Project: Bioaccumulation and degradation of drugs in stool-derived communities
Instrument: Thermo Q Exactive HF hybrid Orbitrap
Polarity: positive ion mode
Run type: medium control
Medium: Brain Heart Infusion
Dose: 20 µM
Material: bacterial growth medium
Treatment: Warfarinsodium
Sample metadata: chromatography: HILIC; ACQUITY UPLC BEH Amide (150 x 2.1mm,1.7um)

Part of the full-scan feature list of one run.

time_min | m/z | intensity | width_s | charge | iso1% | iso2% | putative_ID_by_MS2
0.34 | 144.9822 | 2.0e8 | 1 | 1 | 4 | 45 |
0.34 | 214.0897 | 1.2e8 | 2 | 1 | 11 | 4 |
0.34 | 113.9639 | 3.0e7 | 2 | 1 | 2 | 2 |
0.34 | 111.0919 | 2.0e7 | 1 | - | - | - |
0.34 | 114.0916 | 1.7e7 | 1 | 1 | 6 | - |
0.34 | 103.9559 | 1.7e7 | 1 | - | - | - |
0.34 | 121.9663 | 1.4e7 | 1 | - | - | - |
0.34 | 116.1072 | 6.9e6 | 1 | - | - | - |
0.34 | 139.9634 | 5.9e6 | 2 | 1 | 4 | - |
0.34 | 123.9645 | 5.5e6 | 1 | - | - | - |
0.34 | 287.8889 | 3.3e7 | 2 | 1 | 6 | 8 |
0.34 | 159.9693 | 2.3e7 | 2 | - | - | - |
0.34 | 305.8995 | 1.4e7 | 2 | 1 | 8 | 11 |
0.34 | 102.1280 | 6.5e6 | 1 | 1 | 5 | - | C6H16N+
0.34 | 359.8188 | 5.3e6 | 2 | - | - | - |
0.35 | 182.9852 | 1.3e8 | 7 | 1 | 4 | 14 |
0.35 | 328.9156 | 2.6e7 | 3 | 1 | 10 | 11 |
0.35 | 180.9899 | 8.1e6 | 7 | - | - | - |
0.35 | 186.9810 | 6.4e6 | 6 | - | - | - |
0.35 | 139.9880 | 6.0e6 | 6 | - | - | - |
0.35 | 163.1330 | 1.0e7 | 13 | 1 | 9 | - |
0.37 | 385.2456 | 3.0e7 | 2 | 1 | 20 | 8 | C19H37N4S2+
0.38 | 569.4061 | 1.1e7 | 2 | 1 | 38 | 7 |
0.38 | 351.2354 | 5.6e6 | 2 | 1 | 22 | - |
0.38 | 87.0445 | 5.1e6 | 2 | - | - | - |
0.39 | 354.1701 | 5.7e7 | 2 | 1 | 21 | - | C21H24NO4+
0.39 | 309.1121 | 1.5e9 | 2 | 1 | 21 | 3 | C19H17O4+
0.39 | 163.0390 | 5.3e7 | 2 | 1 | 9 | - | C9H7O3+
0.39 | 251.0703 | 2.4e7 | 2 | 1 | 17 | - |
0.39 | 634.2439 | 2.4e7 | 2 | 1 | 45 | 11 | C38H36NO8+
0.39 | 77.2771 | 1.6e7 | 2 | - | - | - |
0.39 | 431.2093 | 6.8e6 | 2 | 1 | 22 | - |
0.39 | 459.2406 | 6.6e6 | 2 | - | - | - |
0.39 | 367.1653 | 5.4e6 | 2 | 1 | 18 | - |
0.40 | 331.0942 | 5.4e7 | 2 | 1 | 18 | 3 |
0.40 | 409.0370 | 1.9e7 | 2 | 1 | 20 | - |
0.40 | 77.2784 | 1.3e7 | 2 | - | - | - |
0.40 | 347.0682 | 1.0e7 | 2 | 1 | 22 | - |
0.41 | 137.1075 | 1.5e7 | 2 | - | - | - | C8H13N2+
0.41 | 390.3214 | 7.2e6 | 2 | - | - | - |
0.41 | 199.1127 | 5.7e6 | 2 | - | - | - |
0.41 | 432.2383 | 3.7e7 | 2 | - | - | - |
0.41 | 415.2116 | 1.5e7 | 2 | 1 | 32 | - |
0.41 | 362.2901 | 8.4e6 | 2 | 1 | 20 | - |
0.41 | 149.1174 | 5.6e6 | 1 | - | - | - |
0.42 | 109.0763 | 8.7e7 | 2 | 1 | 6 | - | C6H9N2+
0.42 | 123.0919 | 1.8e7 | 2 | 1 | 7 | - | C7H11N2+
0.42 | 461.2948 | 1.8e7 | 2 | 1 | 30 | - |
0.42 | 135.1017 | 5.0e6 | 1 | - | - | - |
0.43 | 211.1442 | 1.1e8 | 2 | 1 | 12 | 1 |
0.43 | 110.0203 | 3.5e7 | 2 | - | - | - |
0.43 | 328.9156 | 2.6e7 | 2 | 1 | 10 | 10 |
0.43 | 121.0684 | 2.3e7 | 2 | 1 | 4 | 5 | C5H13OS+
0.43 | 352.0956 | 1.7e7 | 2 | 1 | 16 | - |
0.43 | 287.8889 | 1.6e7 | 2 | 1 | 8 | 10 |
0.43 | 138.9954 | 1.2e7 | 7 | - | - | - |
0.43 | 102.1281 | 1.0e7 | 3 | 1 | 6 | - | C6H16N+
0.43 | 105.0372 | 9.9e6 | 1 | 1 | 4 | - |
0.43 | 345.0534 | 9.3e6 | 2 | 1 | 16 | - |
0.43 | 265.0973 | 7.9e6 | 2 | 1 | 18 | - |
0.43 | 167.1180 | 6.9e6 | 3 | 1 | 10 | - |
0.43 | 111.0920 | 6.6e6 | 2 | - | - | - |
0.43 | 84.0812 | 6.6e6 | 1 | - | - | - |
0.43 | 305.8995 | 6.3e6 | 2 | 1 | 10 | 11 |
0.43 | 180.1020 | 6.1e6 | 2 | 1 | 9 | - |
0.43 | 154.9903 | 5.4e6 | 7 | - | - | - |
0.43 | 193.1700 | 5.0e6 | 1 | - | - | - |
0.43 | 245.1286 | 6.5e7 | 2 | 1 | 15 | 1 |
0.43 | 197.1286 | 4.4e7 | 7 | 1 | 10 | - |
0.43 | 60.0450 | 6.7e6 | 8 | - | - | - |
0.44 | 144.0479 | 7.3e6 | 5 | 1 | 7 | 4 |
0.45 | 229.1007 | 3.0e7 | 3 | 1 | 10 | - | C10H17N2O2S+
0.45 | 152.0707 | 1.0e7 | 7 | 1 | 7 | - | C8H10NO2+
0.45 | 156.1020 | 8.3e6 | 6 | 1 | 7 | - | C8H14NO2+
0.45 | 284.1395 | 5.6e6 | 2 | - | - | - |
0.45 | 329.0254 | 5.1e6 | 3 | - | - | - |
0.45 | 153.1023 | 1.2e7 | 6 | 1 | 8 | - | C8H13N2O+
0.46 | 132.1021 | 1.2e7 | 11 | - | - | - |
0.46 | 165.1024 | 1.1e7 | 3 | 1 | 11 | - | C9H13N2O+
0.46 | 142.0864 | 1.1e7 | 7 | 1 | 8 | - |
0.46 | 338.0799 | 6.6e6 | 6 | 1 | 14 | - |
0.46 | 96.0448 | 5.2e6 | 1 | 1 | 7 | - |
0.48 | 105.0372 | 5.7e6 | 2 | - | - | - |
0.50 | 241.1547 | 1.1e7 | 4 | 1 | 12 | - | C12H21N2O3+
0.50 | 125.0711 | 5.1e6 | 8 | 1 | 8 | - | C6H9N2O+
0.51 | 202.1439 | 8.6e6 | 2 | 1 | 11 | - | C10H20NO3+
0.52 | 93.0372 | 1.5e7 | 2 | 1 | 3 | 5 |
0.52 | 98.5124 | 6.7e6 | 5 | - | - | - |
0.52 | 139.0867 | 3.6e7 | 5 | - | - | - | C7H11N2O+
0.52 | 195.1129 | 1.3e7 | 4 | 1 | 10 | - | C10H15N2O2+
0.53 | 79.0217 | 2.2e7 | 1 | - | - | - |
0.53 | 430.2009 | 1.3e7 | 2 | 1 | 18 | 3 | C19H32N3O6S+
0.53 | 227.1391 | 8.8e6 | 3 | 1 | 12 | - | C11H19N2O3+
0.53 | 114.0552 | 6.8e6 | 2 | - | - | - |
0.53 | 181.0972 | 5.7e6 | 4 | 1 | 9 | - | C9H13N2O2+
0.54 | 86.0605 | 2.3e7 | 2 | 1 | 4 | - |
0.54 | 118.0865 | 8.1e6 | 61 | - | - | - |
0.55 | 100.0760 | 1.1e8 | 2 | 1 | 5 | - |
0.55 | 219.9726 | 5.3e7 | 3 | 1 | 4 | 3 |
0.55 | 80.0249 | 2.1e7 | 1 | - | - | - |
0.55 | 178.9460 | 1.7e7 | 3 | - | - | - |
0.55 | 261.1234 | 1.2e7 | 2 | 1 | 15 | - | cyclo(tyrosyl-prolyl), C14H16N2O3 [M+H]+
0.55 | 361.0483 | 5.5e6 | 2 | - | - | - |
0.56 | 81.0174 | 1.1e8 | 1 | - | - | - |
0.56 | 80.0210 | 1.7e7 | 1 | - | - | - |
0.56 | 135.4995 | 5.5e6 | 2 | - | - | - |
0.57 | 178.0897 | 5.0e6 | 3 | - | - | - |
0.58 | 110.0603 | 2.9e7 | 5 | - | - | - | C6H8NO+
0.58 | 120.0480 | 1.2e7 | 8 | - | - | - |
0.59 | 63.9983 | 2.8e7 | 3 | - | - | - |
0.59 | 254.9646 | 5.0e6 | 6 | - | - | - |
0.59 | 79.0216 | 5.4e9 | 1 | 1 | 2 | 6 |
0.59 | 256.9600 | 7.3e7 | 6 | 1 | 6 | 8 |
0.59 | 80.0211 | 5.2e7 | 3 | - | - | - |
0.60 | 157.0352 | 8.7e8 | 5 | 1 | 4 | 9 | C4H13O2S2+
0.60 | 144.9879 | 2.6e7 | 5 | - | - | - |
0.60 | 61.0112 | 2.4e7 | 7 | - | - | - |
0.60 | 158.0346 | 1.3e7 | 5 | - | - | - |
0.60 | 101.0035 | 5.3e6 | 5 | - | - | - |
0.62 | 79.0216 | 5.2e9 | 2 | 1 | 2 | 6 |
0.62 | 80.0211 | 5.0e7 | 2 | - | - | - |
0.64 | 123.0555 | 9.2e7 | 4 | 1 | 7 | - | Nicotinamide, C6H6N2O [M+H]+
0.64 | 79.0216 | 4.3e9 | 2 | 1 | 3 | - |
0.66 | 273.9501 | 5.1e6 | 5 | - | - | - |
0.66 | 79.0217 | 3.4e9 | 2 | - | - | - |
0.66 | 81.0175 | 2.4e8 | 4 | - | - | - |
0.67 | 110.0603 | 3.2e7 | 4 | 1 | 8 | - | C6H8NO+
0.67 | 261.1235 | 2.2e7 | 4 | 1 | 13 | - | cyclo(tyrosyl-prolyl), C14H16N2O3 [M+H]+
0.69 | 126.0551 | 9.2e6 | 5 | 1 | 7 | - | C6H8NO2+
0.69 | 169.0972 | 8.7e6 | 5 | 1 | 7 | - | C8H13N2O2+
0.69 | 199.1078 | 8.2e6 | 3 | - | - | - |
0.69 | 183.1129 | 7.7e6 | 7 | - | - | - | C9H15N2O2+
0.69 | 182.1289 | 6.8e6 | 8 | - | - | - | C9H16N3O+
0.69 | 167.0816 | 5.7e6 | 3 | - | - | - | C8H11N2O2+
0.69 | 218.1387 | 5.4e6 | 5 | - | - | - | C10H20NO4+
0.70 | 86.0604 | 8.2e6 | 1 | - | - | - |
0.70 | 227.1391 | 5.8e6 | 6 | - | - | - |
0.70 | 154.0863 | 4.9e6 | 8 | 1 | 13 | - |
0.71 | 155.0815 | 7.4e6 | 4 | - | - | - |
0.71 | 79.0216 | 1.3e9 | 3 | 1 | 2 | 5 |
0.71 | 86.0605 | 3.3e7 | 2 | 1 | 4 | - | C4H8NO+
0.71 | 146.0812 | 2.5e7 | 3 | 1 | 6 | - |
0.74 | 80.0251 | 1.6e7 | 3 | - | - | - |
0.74 | 193.1700 | 7.6e6 | 6 | 1 | 13 | - | C12H21N2+
0.75 | 144.9822 | 6.7e6 | 33 | - | - | - |
0.77 | 179.1543 | 1.5e7 | 6 | 1 | 12 | - |
0.77 | 314.2075 | 1.1e7 | 8 | 1 | 17 | - |
0.77 | 141.9586 | 7.5e6 | 15 | 1 | 3 | 5 |
0.77 | 98.0604 | 6.8e6 | 4 | 1 | 7 | - |
0.77 | 169.0761 | 5.1e6 | 3 | 1 | 11 | - |
0.77 | 79.0217 | 4.5e8 | 4 | 1 | 2 | - |
0.79 | 182.9852 | 2.9e7 | 15 | 1 | 5 | - |
0.79 | 213.1387 | 7.0e6 | 6 | - | - | - | C14H17N2+
0.79 | 110.0203 | 5.3e6 | 20 | - | - | - |
0.80 | 140.0707 | 9.3e6 | 7 | 1 | 8 | - | C7H10NO2+
0.80 | 185.0970 | 5.4e6 | 4 | 1 | 9 | - |
0.81 | 165.1387 | 2.2e7 | 6 | 1 | 10 | - | C10H17N2+
0.82 | 191.1543 | 8.3e6 | 5 | 1 | 12 | - | C12H19N2+
0.82 | 293.1132 | 6.7e6 | 4 | - | - | - |
0.82 | 124.0871 | 5.7e6 | 10 | - | - | - | C6H10N3+
0.84 | 199.1230 | 1.0e7 | 6 | 1 | 16 | - | C13H15N2+
0.84 | 157.0972 | 6.3e6 | 5 | 1 | 8 | - | C7H13N2O2+
0.85 | 250.1163 | 7.3e6 | 4 | 1 | 10 | - |
0.85 | 185.0921 | 7.2e6 | 5 | 1 | 10 | - |
0.86 | 298.0969 | 8.6e7 | 6 | 1 | 11 | 5 | 5'-methylthioadenosine, C11H15N5O3S [M+H]+
0.87 | 79.0217 | 1.5e8 | 4 | - | - | - |
0.87 | 228.1343 | 6.4e7 | 6 | 1 | 10 | 1 | C10H18N3O3+
0.87 | 211.1078 | 1.3e7 | 6 | 1 | 10 | 2 | C10H15N2O3+
0.88 | 151.1230 | 3.7e7 | 5 | 1 | 9 | - | C9H15N2+
0.88 | 124.0871 | 6.5e6 | 4 | - | - | - | C6H10N3+
0.88 | 88.1125 | 5.0e6 | 9 | - | - | - |
0.88 | 213.1234 | 6.9e6 | 10 | - | - | - | C10H17N2O3+
0.90 | 185.1073 | 9.9e6 | 7 | 1 | 11 | - | C12H13N2+
0.91 | 243.1341 | 9.8e6 | 5 | 1 | 13 | - | C11H19N2O4+
0.91 | 262.1187 | 5.9e6 | 6 | 1 | 16 | - | C13H16N3O3+
0.92 | 79.0217 | 8.6e7 | 2 | - | - | - |
0.94 | 186.0761 | 6.3e6 | 7 | 1 | 8 | - | C8H12NO4+
0.94 | 183.0916 | 5.7e6 | 4 | - | - | - |
0.95 | 220.1180 | 5.8e7 | 4 | 1 | 9 | 1 | pantothenic acid, C9H17NO5 [M+H]+
0.96 | 242.1000 | 6.2e6 | 4 | 1 | 8 | - |
0.98 | 225.1234 | 1.3e7 | 10 | 1 | 12 | - | C11H17N2O3+
0.98 | 242.1499 | 6.8e7 | 10 | 1 | 8 | 2 |
0.98 | 199.1078 | 3.8e7 | 7 | 1 | 10 | - | C9H15N2O3+
0.98 | 411.2603 | 2.4e7 | 8 | 1 | 20 | 3 | C20H35N4O5+
0.98 | 132.1020 | 2.1e7 | 11 | 1 | 7 | - | C6H14NO2+
0.99 | 255.0063 | 5.0e6 | 6 | 1 | 11 | - |
1.00 | 175.1078 | 1.3e7 | 5 | 1 | 8 | - |
1.00 | 264.1319 | 1.1e7 | 9 | 1 | 12 | - |
1.00 | 86.0968 | 5.6e6 | 10 | 1 | 6 | - |
1.02 | 330.2025 | 1.2e7 | 11 | 1 | 16 | - | C15H28N3O5+
1.02 | 124.0871 | 7.5e6 | 3 | - | - | - | C6H10N3+
1.02 | 276.1344 | 7.0e6 | 8 | - | - | - | C14H18N3O3+
1.02 | 185.0921 | 1.2e7 | 7 | 1 | 9 | - |
1.04 | 124.0395 | 3.6e7 | 5 | 1 | 6 | - | C6H6NO2+
1.04 | 214.1187 | 1.3e7 | 6 | 1 | 10 | - | C9H16N3O3+
1.04 | 427.2553 | 9.1e6 | 9 | 1 | 23 | - | C20H35N4O6+
1.05 | 102.1280 | 1.1e7 | 25 | - | - | - | C6H16N+
1.05 | 215.1391 | 5.4e6 | 8 | 1 | 11 | - |
1.06 | 79.0217 | 5.5e7 | 2 | - | - | - |
1.07 | 227.1027 | 4.2e7 | 4 | 1 | 11 | 1 | C10H15N2O4+
1.07 | 209.0922 | 8.6e6 | 9 | 1 | 11 | - | C10H13N2O3+
1.07 | 246.0909 | 5.2e6 | 7 | - | - | - | C9H16N3O3S+
1.07 | 140.0819 | 9.0e6 | 7 | 1 | 8 | - | C6H10N3O+
1.07 | 150.0775 | 7.3e6 | 7 | - | - | - |
1.10 | 195.1493 | 5.1e6 | 9 | 1 | 16 | - | C11H19N2O+
1.11 | 79.0217 | 6.0e7 | 6 | - | - | - |
1.11 | 229.1184 | 5.2e6 | 6 | 1 | 10 | - |
1.13 | 170.0813 | 2.2e7 | 7 | - | - | - | pyridoxine, C8H11NO3 [M+H]+
1.13 | 178.1340 | 1.0e7 | 6 | 1 | 11 | - | C10H16N3+
1.13 | 137.1074 | 2.7e7 | 4 | - | - | - | C8H13N2+
1.13 | 124.0871 | 8.1e6 | 6 | - | - | - | C6H10N3+
1.13 | 171.0765 | 6.4e6 | 4 | 1 | 7 | - |
1.14 | 88.1125 | 6.0e6 | 13 | - | - | - |
1.15 | 212.1030 | 6.4e7 | 6 | 1 | 10 | - | C9H14N3O3+
1.15 | 195.0765 | 2.5e7 | 6 | 1 | 10 | - | C9H11N2O3+
1.15 | 226.1187 | 1.8e7 | 7 | 1 | 11 | - | C10H16N3O3+
1.15 | 184.1081 | 1.1e7 | 9 | 1 | 8 | - | C8H14N3O2+
1.17 | 181.0972 | 8.2e6 | 8 | 1 | 10 | - | C9H13N2O2+
1.17 | 245.0955 | 5.8e7 | 8 | 1 | 10 | 4 | C10H17N2O3S+
1.17 | 137.1074 | 3.5e7 | 3 | - | - | - | C8H13N2+
1.18 | 79.0217 | 5.0e7 | 3 | - | - | - |
1.20 | 137.1074 | 3.7e7 | 3 | 1 | 8 | - | C8H13N2+
1.21 | 149.1074 | 8.6e6 | 7 | 1 | 10 | - | C9H13N2+
1.21 | 88.1125 | 6.4e6 | 5 | 1 | 6 | - |
1.22 | 124.0871 | 8.9e6 | 3 | - | - | - | C6H10N3+
1.23 | 276.1344 | 4.1e7 | 9 | 1 | 14 | 1 | C14H18N3O3+
1.23 | 228.1343 | 8.3e6 | 9 | 1 | 8 | - | C10H18N3O3+
1.26 | 79.0217 | 4.3e7 | 2 | - | - | - |
1.27 | 86.0605 | 1.0e7 | 4 | 1 | 5 | - | C4H8NO+
1.27 | 147.0765 | 1.0e7 | 4 | 1 | 5 | - |
1.27 | 132.1020 | 9.8e6 | 8 | - | - | - | C6H14NO2+
1.28 | 206.1024 | 1.6e7 | 7 | 1 | 7 | - | C8H16NO5+
1.28 | 124.0871 | 1.0e7 | 4 | - | - | - | C6H10N3+
1.30 | 183.1129 | 8.2e6 | 12 | 1 | 9 | - |
1.30 | 342.2025 | 4.9e6 | 13 | 1 | 17 | - | C16H28N3O5+
1.34 | 123.0918 | 3.1e7 | 8 | 1 | 8 | - | C7H11N2+
1.34 | 196.1697 | 2.0e7 | 117 | - | - | - | C12H22NO+
1.34 | 167.1180 | 6.2e6 | 9 | 1 | 10 | - | C9H15N2O+
1.37 | 158.0812 | 2.0e7 | 4 | - | - | - | C7H12NO3+
1.38 | 135.0918 | 8.2e6 | 7 | 1 | 8 | - |
1.38 | 427.2553 | 7.1e6 | 9 | 1 | 24 | 4 | C20H35N4O6+
1.38 | 227.1027 | 2.9e7 | 5 | 1 | 11 | - |
1.40 | 234.0850 | 5.7e6 | 7 | 1 | 10 | - |
1.41 | 163.1329 | 7.9e6 | 104 | - | - | - |
1.42 | 158.0812 | 3.7e7 | 6 | 1 | 7 | 1 | C7H12NO3+
1.43 | 212.1030 | 6.7e7 | 8 | 1 | 10 | - | C9H14N3O3+
1.43 | 124.0871 | 1.1e7 | 8 | - | - | - | C6H10N3+
1.43 | 198.1853 | 8.0e6 | 101 | 1 | 14 | - | C12H24NO+
1.43 | 195.0765 | 5.0e6 | 8 | 1 | 10 | - | C9H11N2O3+
1.44 | 132.1020 | 9.2e6 | 8 | - | - | - | C6H14NO2+
1.47 | 79.0217 | 3.2e7 | 4 | - | - | - |
1.49 | 88.1125 | 9.6e6 | 5 | - | - | - | C5H14N+
1.53 | 184.0639 | 3.3e7 | 8 | 1 | 5 | 5 | C5H14NO4S+
1.53 | 132.1020 | 9.1e6 | 5 | - | - | - |
1.53 | 105.0702 | 5.7e6 | 2 | - | - | - | C8H9+
1.55 | 245.0956 | 3.8e7 | 8 | 1 | 10 | 4 | C10H17N2O3S+
1.55 | 88.1125 | 1.4e7 | 6 | 1 | 5 | - | C5H14N+
1.55 | 124.0871 | 1.2e7 | 5 | 1 | 6 | - | C6H10N3+
1.56 | 226.1187 | 1.4e7 | 7 | 1 | 10 | - | C10H16N3O3+
1.58 | 109.0763 | 1.9e7 | 14 | 1 | 7 | - | C6H9N2+
1.60 | 136.0618 | 3.5e8 | 2 | 1 | 6 | - | C5H6N5+
1.60 | 105.0702 | 1.8e7 | 5 | - | - | - | C8H9+
1.60 | 328.1868 | 8.4e6 | 6 | - | - | - | C15H26N3O5+
1.62 | 485.2609 | 8.5e6 | 4 | 1 | 27 | 4 |
1.62 | 378.1886 | 1.0e7 | 4 | 1 | 20 | - |
1.63 | 136.0618 | 3.8e8 | 3 | - | - | - | C5H6N5+
1.63 | 137.0589 | 7.1e6 | 5 | - | - | - |
1.64 | 243.1340 | 7.1e7 | 5 | 1 | 12 | 1 | C11H19N2O4+
1.64 | 105.0702 | 2.5e7 | 2 | 1 | 9 | 4 | C8H9+
1.64 | 79.0217 | 3.8e7 | 8 | - | - | - |
1.64 | 153.1023 | 6.7e6 | 8 | - | - | - | C8H13N2O+
1.65 | 122.0966 | 2.5e7 | 7 | 1 | 9 | - | C8H12N+
1.65 | 137.0651 | 2.1e7 | 2 | 1 | 2 | - |
1.65 | 194.1652 | 7.2e6 | 6 | 1 | 10 | - | C11H20N3+
1.66 | 219.0799 | 1.4e7 | 5 | 1 | 8 | 5 | C8H15N2O3S+
1.66 | 186.0873 | 5.0e6 | 4 | - | - | - | C7H12N3O3+
1.66 | 137.0458 | 1.3e8 | 2 | - | - | - |
1.66 | 272.1003 | 1.4e7 | 3 | 1 | 10 | - |
1.69 | 137.0458 | 2.0e8 | 3 | 1 | 5 | - |
1.69 | 206.1024 | 1.2e7 | 6 | 1 | 9 | - | C8H16NO5+
1.69 | 74.0969 | 5.4e6 | 7 | - | - | - |
1.70 | 404.1426 | 3.5e7 | 3 | 1 | 16 | 3 |
1.70 | 164.0819 | 3.1e7 | 4 | 1 | 9 | - | C8H10N3O+
1.70 | 132.1020 | 8.5e6 | 17 | - | - | - | C6H14NO2+
1.70 | 88.1124 | 6.0e6 | 2 | - | - | - |
1.71 | 268.1040 | 5.1e8 | 5 | 1 | 11 | 1 |
1.71 | 200.1030 | 9.9e6 | 4 | 1 | 9 | - | C8H14N3O3+
1.71 | 183.0765 | 6.2e6 | 4 | 1 | 9 | - |
1.71 | 67.0252 | 5.8e6 | 5 | - | - | - |
1.72 | 114.0664 | 5.3e8 | 1 | - | - | - | C4H8N3O+
1.72 | 250.1048 | 1.0e7 | 2 | 1 | 11 | - |
1.72 | 95.0607 | 6.9e6 | 2 | 1 | 11 | - |
1.72 | 60.0450 | 6.3e6 | 10 | - | - | - |
1.73 | 223.1441 | 5.1e6 | 4 | 1 | 18 | - | C12H19N2O2+
1.74 | 381.1630 | 5.5e6 | 4 | 1 | 15 | - |
1.74 | 83.0608 | 5.2e6 | 5 | - | - | - |
1.75 | 114.0664 | 1.4e9 | 3 | 1 | 4 | - | C4H8N3O+
1.75 | 227.1251 | 3.3e8 | 4 | 1 | 9 | - | C8H15N6O2+
1.75 | 95.0607 | 1.7e7 | 3 | - | - | - |
1.75 | 115.0635 | 1.5e7 | 4 | - | - | - |
1.75 | 84.0812 | 7.4e6 | 4 | - | - | - | C5H10N+
1.75 | 228.1222 | 6.1e6 | 3 | - | - | - |
1.75 | 172.1193 | 5.6e6 | 4 | - | - | - | C6H14N5O+
1.76 | 102.1280 | 1.6e7 | 10 | - | - | - | C6H16N+
1.76 | 129.1024 | 1.3e7 | 4 | 1 | 10 | - | C6H13N2O+
1.76 | 117.0853 | 8.0e6 | 3 | - | - | - |
1.76 | 88.1125 | 6.9e6 | 4 | - | - | - |
1.76 | 99.0920 | 6.5e6 | 3 | - | - | - | C5H11N2+
1.77 | 86.0968 | 1.0e7 | 4 | 1 | 7 | - | C5H12N+
1.78 | 79.0217 | 2.0e7 | 5 | - | - | - |
1.78 | 102.1281 | 1.5e7 | 3 | 1 | 7 | 24 | C6H16N+
1.78 | 84.0812 | 9.4e6 | 4 | 1 | 10 | - | C5H10N+
1.78 | 214.0897 | 4.2e7 | 55 | 1 | 10 | - |
1.79 | 167.1180 | 5.1e6 | 5 | 1 | 10 | - |
1.80 | 113.1638 | 1.6e7 | 4 | 1 | 7 | - |
1.81 | 167.0928 | 8.4e6 | 4 | 1 | 9 | - | C7H11N4O+
1.82 | 104.1072 | 2.4e9 | 4 | 1 | 0 | - | C5H14NO [M]+
1.82 | 105.1106 | 1.4e8 | 3 | 1 | 2 | - |
1.83 | 102.1281 | 1.4e7 | 6 | - | - | - | C6H16N+
1.84 | 124.0871 | 1.1e7 | 11 | - | - | - | C6H10N3+
1.84 | 139.0866 | 5.5e6 | 7 | - | - | - | C7H11N2O+
1.85 | 409.2447 | 6.6e6 | 4 | 1 | 21 | - | C20H33N4O5+
1.86 | 88.1125 | 9.5e6 | 2 | 1 | 6 | - |
1.86 | 140.0819 | 8.6e6 | 3 | 1 | 7 | - |
1.87 | 79.0217 | 1.9e7 | 7 | - | - | - |
1.87 | 124.0871 | 1.3e7 | 9 | - | - | - | C6H10N3+
1.87 | 211.1190 | 7.8e6 | 3 | 1 | 9 | - | C9H15N4O2+
1.88 | 194.1652 | 1.9e7 | 4 | 1 | 10 | - | C11H20N3+
1.88 | 88.1125 | 8.0e6 | 5 | - | - | - |
1.88 | 602.2645 | 7.2e6 | 7 | 1 | 35 | - | C29H40N5O7S+
1.89 | 166.0724 | 1.5e7 | 2 | 1 | 7 | - |
1.89 | 277.1184 | 1.2e7 | 3 | 1 | 17 | - |
1.89 | 340.1868 | 5.8e6 | 6 | - | - | - |
1.90 | 154.0724 | 1.5e7 | 3 | 1 | 5 | - | C5H7N5O [M+H]+
1.90 | 314.1710 | 7.2e6 | 4 | 1 | 16 | - | C14H24N3O5+
1.90 | 85.1326 | 2.1e7 | 1 | 1 | 5 | - |
1.90 | 292.1292 | 1.1e7 | 3 | 1 | 15 | - | C14H18N3O4+
1.90 | 358.2701 | 9.4e6 | 3 | 1 | 19 | 2 |
1.90 | 132.1020 | 8.8e6 | 3 | - | - | - |
1.91 | 156.1132 | 6.7e6 | 2 | 1 | 7 | - | C7H14N3O+
1.91 | 273.1598 | 5.1e6 | 3 | 1 | 18 | - | C16H21N2O2+
1.92 | 85.1326 | 4.4e7 | 2 | 1 | 2 | - |
1.92 | 279.1705 | 1.9e7 | 3 | 1 | 16 | 2 |
1.92 | 457.2296 | 1.7e7 | 3 | 1 | 23 | 4 | C20H33N4O8+
1.92 | 229.1183 | 7.6e7 | 4 | 1 | 11 | 1 | C10H17N2O4+
1.93 | 174.1126 | 8.0e6 | 3 | 1 | 6 | - | C8H16NO3+
1.94 | 121.0650 | 9.1e6 | 3 | 1 | 9 | - | C8H9O+
1.94 | 316.1294 | 2.0e7 | 3 | - | - | - |
1.95 | 376.2233 | 1.4e7 | 6 | 1 | 21 | 3 |
1.96 | 183.1129 | 1.3e7 | 3 | 1 | 9 | - |
1.97 | 255.1704 | 1.3e7 | 4 | 1 | 13 | - | C13H23N2O3+
1.97 | 209.1286 | 9.4e6 | 3 | 1 | 12 | - | C11H17N2O2+
1.97 | 126.0664 | 5.4e6 | 2 | - | - | - |
1.97 | 74.0718 | 3.6e7 | 2 | 1 | 2 | - |
1.97 | 194.1653 | 1.4e7 | 3 | 1 | 11 | - | C11H20N3+
1.99 | 344.2545 | 1.2e7 | 5 | 1 | 21 | 3 |
1.99 | 251.1503 | 2.7e8 | 3 | 1 | 13 | 1 |
1.99 | 130.0976 | 2.7e8 | 2 | 1 | 0 | 3 | C5H12N3O+
1.99 | 112.0872 | 2.9e7 | 2 | 1 | 5 | - |
1.99 | 70.0656 | 2.6e7 | 2 | 1 | 5 | - |
1.99 | 131.1009 | 1.4e7 | 2 | - | - | - |
1.99 | 289.1546 | 8.8e6 | 3 | 1 | 16 | - |
1.99 | 211.1441 | 8.7e6 | 4 | 1 | 11 | - |
2.00 | 496.2768 | 3.8e7 | 2 | 1 | 27 | 5 | C23H38N5O7+
2.00 | 127.1231 | 1.8e7 | 2 | 1 | 7 | - |
2.00 | 84.0812 | 6.9e6 | 3 | 1 | 7 | - |
2.02 | 308.1717 | 1.9e7 | 2 | 1 | 15 | 2 |
2.03 | 245.1860 | 1.7e8 | 3 | 1 | 13 | 1 | C12H25N2O3+
2.03 | 112.0508 | 4.8e7 | 2 | - | - | - |
2.03 | 342.2389 | 1.2e7 | 7 | 1 | 19 | - | diprotin A, C17H31N3O4 [M+H]+
2.03 | 317.1344 | 9.4e6 | 7 | 1 | 16 | - | C13H21N2O7+
2.03 | 180.1495 | 7.3e6 | 3 | 1 | 10 | - | C10H18N3+
2.03 | 356.2292 | 6.2e6 | 2 | 1 | 18 | - |
2.03 | 197.1285 | 5.6e6 | 3 | 1 | 9 | - | C10H17N2O2+
2.04 | 473.2762 | 3.2e7 | 3 | 1 | 28 | 4 | C25H37N4O5+
2.04 | 74.0605 | 3.2e7 | 2 | 1 | 3 | - |
2.05 | 889.4821 | 1.4e7 | 4 | 1 | 50 | 14 |
2.05 | 265.1548 | 9.1e6 | 2 | 1 | 13 | - |
2.05 | 318.2177 | 8.1e6 | 2 | 1 | 17 | - |
2.06 | 285.1347 | 2.3e7 | 2 | 1 | 17 | - |
2.06 | 237.1346 | 8.0e6 | 2 | - | - | - | C11H17N4O2+
2.08 | 308.1718 | 1.3e7 | 2 | 1 | 15 | - |
2.08 | 242.1136 | 6.8e6 | 2 | 1 | 11 | - | C10H16N3O4+
2.08 | 269.1067 | 1.5e7 | 2 | 1 | 12 | 4 | C11H17N4O2S+
2.08 | 261.0905 | 1.4e7 | 3 | 1 | 11 | 4 | C10H17N2O4S+
2.08 | 79.0217 | 1.3e7 | 1 | - | - | - |
2.08 | 330.2388 | 8.5e6 | 3 | 1 | 13 | - |
2.09 | 279.1704 | 2.5e7 | 2 | 1 | 16 | 1 |
2.09 | 318.1813 | 5.7e6 | 2 | 1 | 17 | - |
2.10 | 427.2917 | 2.4e7 | 3 | 1 | 22 | 4 | C21H39N4O5+
2.10 | 79.0217 | 1.3e7 | 7 | - | - | - |
2.10 | 505.3022 | 1.2e7 | 2 | 1 | 26 | - |
2.10 | 263.1424 | 7.5e6 | 3 | 1 | 11 | - | C11H23N2O3S+
2.10 | 241.1547 | 5.0e6 | 2 | 1 | 15 | - | C12H21N2O3+
2.10 | 137.0458 | 8.2e6 | 3 | 1 | 4 | - |
2.11 | 160.1333 | 1.6e7 | 3 | 1 | 9 | - | C8H18NO2+
2.11 | 661.4035 | 7.5e6 | 2 | 1 | 38 | - | C32H53N8O7+
2.11 | 230.1135 | 5.2e6 | 3 | - | - | - |
2.12 | 235.1188 | 1.3e9 | 2 | 1 | 12 | 1 |
2.12 | 237.1346 | 2.2e7 | 2 | 1 | 15 | - | C11H17N4O2+
